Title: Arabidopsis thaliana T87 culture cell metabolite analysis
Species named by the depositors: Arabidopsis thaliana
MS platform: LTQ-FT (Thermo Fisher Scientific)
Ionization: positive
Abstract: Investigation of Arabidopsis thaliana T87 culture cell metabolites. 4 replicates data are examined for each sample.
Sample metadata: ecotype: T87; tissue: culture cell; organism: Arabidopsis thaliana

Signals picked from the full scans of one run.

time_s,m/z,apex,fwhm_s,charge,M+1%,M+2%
2434,694.402,1.8e6,18,1,38,8
2434,1370.773,1.0e6,16,1,72,33
2434,497.312,2.6e5,12,1,30,-
2434,353.269,2.6e5,13,1,26,-
2434,694.382,2.3e5,18,-,-,-
2434,515.322,2.1e5,14,1,28,-
2434,347.201,1.6e5,18,2,36,-
2434,685.386,1.1e5,15,2,74,-
2434,329.682,7.9e4,11,2,44,-
2434,347.198,6.2e4,18,2,41,-
2434,225.794,5.4e4,12,3,32,-
2434,266.232,4.9e4,19,-,-,-
2435,677.376,3.1e6,15,1,34,-
2435,1375.729,6.7e5,17,1,73,36
2435,338.688,2.7e5,12,2,30,-
2435,338.684,1.1e5,13,2,30,-
2435,1373.727,1.1e5,15,1,29,-
2435,338.683,8.5e4,8,2,40,-
2435,1371.694,7.0e4,15,-,-,-
2435,687.864,6.9e4,17,2,75,-
2435,249.206,6.8e4,20,-,-,-
2435,347.204,6.4e4,18,2,33,-
2435,347.196,5.9e4,17,2,43,-
2435,225.793,5.1e4,13,3,30,-
2435,680.384,4.9e4,14,-,-,-
2435,722.433,4.9e4,16,-,-,-
2437,699.337,8.7e4,23,-,-,-
2437,1035.535,7.2e4,18,-,-,-
2437,1381.708,4.9e4,16,-,-,-
2438,715.331,5.0e4,19,-,-,-
2441,338.690,1.3e5,16,1,9,-
2441,696.349,1.1e5,21,-,-,-
2444,271.187,6.9e4,10,-,-,-
2446,266.232,5.8e4,19,-,-,-
2473,675.358,7.4e4,8,1,39,-
2474,653.376,8.9e4,10,1,34,-
2475,670.402,9.8e4,9,1,45,-
2476,1351.729,5.5e4,6,1,75,-
2478,1346.774,8.2e4,7,1,70,30
2479,338.687,1.2e5,8,2,36,-
2479,696.348,6.8e4,16,2,81,-
2479,1329.748,5.0e4,7,1,77,36
2479,1035.535,6.7e4,10,-,-,-
2479,338.684,5.6e4,12,2,40,-
2480,677.376,1.5e6,13,1,34,-
2480,1353.747,1.2e6,10,1,69,-
2480,1356.756,1.4e5,9,1,24,-
2480,676.872,1.3e5,10,-,-,-
2480,1354.669,7.0e4,9,1,52,-
2480,676.884,5.0e4,9,-,-,-
2480,715.332,4.7e4,11,-,-,-
2481,694.402,1.4e6,15,1,38,8
2481,699.357,7.6e5,18,1,39,-
2481,1370.773,6.5e5,13,1,79,35
2481,1375.729,5.0e5,14,1,71,30
2481,515.322,2.6e5,14,1,31,-
2481,694.382,1.8e5,15,1,40,10
2481,353.269,1.6e5,11,-,-,-
2481,659.365,1.5e5,12,1,43,-
2481,338.688,1.2e5,11,2,34,-
2481,347.201,1.2e5,16,2,37,-
2481,699.337,1.0e5,18,-,-,-
2481,469.280,8.1e4,6,-,-,-
2481,338.691,6.9e4,10,2,61,-
2481,347.198,6.0e4,15,2,33,-
2481,1373.222,5.7e4,11,2,86,-
2481,687.864,5.0e4,14,2,93,-
2482,685.386,6.7e4,13,2,77,-
2482,349.679,6.6e4,15,2,39,-
2482,1034.532,6.5e4,14,2,123,-
2482,347.204,4.9e4,15,2,34,-
2483,1353.666,1.0e5,10,-,-,-
2483,1278.681,5.0e4,8,-,-,-
2484,1355.754,3.8e5,10,-,-,-
2484,504.318,1.4e5,15,1,38,-
2484,679.382,1.2e5,13,1,23,-
2484,1353.795,7.0e4,10,1,68,-
2484,1335.736,6.6e4,8,1,46,-
2485,1185.643,2.0e5,13,1,57,29
2485,1163.660,1.5e5,10,1,77,25
2485,839.428,6.3e4,9,-,-,-
2486,1180.687,1.8e5,11,1,66,-
2486,487.291,7.4e4,12,1,34,-
2486,701.364,6.3e4,18,-,-,-
2487,995.557,9.3e4,10,1,56,16
2487,509.273,7.1e4,14,-,-,-
2493,271.188,4.6e4,49,-,-,-
2497,409.163,7.6e4,12,1,26,-
2497,432.239,4.7e4,13,-,-,-
2523,504.317,1.7e5,10,1,24,-
2523,509.273,1.3e5,11,1,31,5
2524,995.557,6.0e4,8,1,54,18
2525,487.291,8.0e4,11,1,26,-
2531,670.402,7.3e4,11,1,36,-
2531,675.357,5.9e4,9,1,37,-
2578,1038.058,7.9e4,13,-,-,-
2579,701.352,8.2e4,16,-,-,-
2580,696.417,1.1e6,15,-,-,-
2580,701.373,6.5e5,18,-,-,-
2580,661.381,3.1e5,12,-,-,-
2580,348.209,1.0e5,11,2,31,-
2580,499.327,9.5e4,9,1,31,-
2580,355.285,9.1e4,12,-,-,-
2580,698.866,7.7e4,11,-,-,-
2580,1377.254,6.2e4,10,2,85,-
2581,339.696,1.1e5,11,2,37,-
2581,698.424,9.4e4,15,-,-,-
2581,339.693,4.7e4,13,2,28,-
2582,679.391,1.2e6,13,1,37,7
2582,1357.778,3.7e5,10,1,76,34
2582,1037.556,6.8e4,13,1,60,-
2582,350.689,5.4e4,6,2,36,-
2583,1374.805,5.7e5,11,1,74,36
2583,1379.760,5.0e5,12,1,72,34
2583,702.376,2.2e5,18,1,24,-
2583,662.384,1.0e5,13,-,-,-
2583,517.338,1.0e5,12,-,-,-
2583,1339.768,9.9e4,9,1,68,27
2583,698.365,8.3e4,14,-,-,-
2583,687.401,5.7e4,10,2,72,-
2583,689.879,5.4e4,12,2,69,-
2584,697.421,4.0e5,15,-,-,-
2584,350.686,6.1e4,16,2,23,-
2587,348.211,5.3e4,13,-,-,-
2635,696.418,8.9e5,11,1,34,7
2635,680.395,1.9e5,13,1,19,5
2635,348.209,8.1e4,11,2,23,-
2636,1379.761,2.0e5,10,1,82,37
2636,1374.805,1.9e5,9,1,78,33
2637,1357.778,1.1e5,8,1,77,32
2637,698.365,5.2e4,11,2,60,-
2638,701.373,6.0e5,14,1,37,8
2638,679.391,5.5e5,13,-,-,-
2638,517.338,8.3e4,12,1,34,-
2638,350.686,5.5e4,13,2,34,-
2666,620.365,6.9e4,11,1,37,7
2667,625.321,5.5e4,12,1,33,-
2695,677.373,8.6e4,12,1,35,7
2695,672.418,7.7e4,11,-,-,-
2695,655.391,6.2e4,11,1,33,-
2703,437.194,1.4e5,12,1,26,-
2745,332.280,1.1e5,13,1,17,-
2745,337.235,7.0e4,14,1,21,-
2751,376.306,6.0e4,14,1,19,-
2761,677.374,5.7e4,16,-,-,-
2762,1191.690,4.7e4,9,1,59,-
2764,532.349,7.3e5,15,1,28,-
2764,497.312,3.7e5,12,1,29,-
2764,515.322,2.6e5,13,1,31,-
2764,353.269,1.8e5,12,1,25,-
2764,532.337,9.5e4,15,1,27,-
2764,1011.627,6.3e4,11,1,82,-
2765,1051.617,9.8e5,14,1,65,21
2765,1046.662,4.5e5,13,1,60,21
2765,1029.637,3.1e5,10,1,58,20
2765,525.809,1.1e5,14,2,66,-
2765,1046.619,6.4e4,11,1,59,45
2765,497.301,5.8e4,12,1,30,-
2765,266.175,5.1e4,15,2,21,-
2765,523.332,5.1e4,12,-,-,-
2766,1051.575,1.3e5,14,1,64,21
2766,532.356,5.6e4,14,-,-,-
2767,537.304,5.0e5,18,1,30,4
2767,537.292,6.8e4,18,1,35,-
2767,525.802,5.6e4,8,2,56,-
2770,698.433,6.0e4,22,-,-,-
2773,1217.705,5.0e4,11,1,64,-
2807,1046.663,2.1e5,11,1,64,20
2807,525.809,6.6e4,11,1,26,-
2808,1051.618,5.7e5,11,1,62,22
2808,1029.637,7.7e4,8,1,76,31
2808,1051.574,7.2e4,11,1,66,20
2809,537.304,5.0e5,16,1,30,-
2809,532.349,4.3e5,14,1,31,4
2809,515.322,2.2e5,14,1,31,-
2809,353.269,8.3e4,12,1,24,-
2809,537.292,6.6e4,16,1,27,-
2809,532.337,5.7e4,14,-,-,-
2834,703.389,5.5e4,13,1,43,-
2834,698.433,4.9e4,12,-,-,-
2956,1055.649,1.7e5,10,1,57,22
2956,517.338,5.4e4,11,1,29,-
2956,1050.694,4.8e4,9,1,58,21
2957,539.320,2.9e5,14,1,30,5
2957,534.365,2.0e5,13,1,32,5
2957,499.327,5.0e4,13,1,29,-
2999,539.320,1.2e5,5,1,29,-
2999,534.365,6.7e4,5,1,25,-
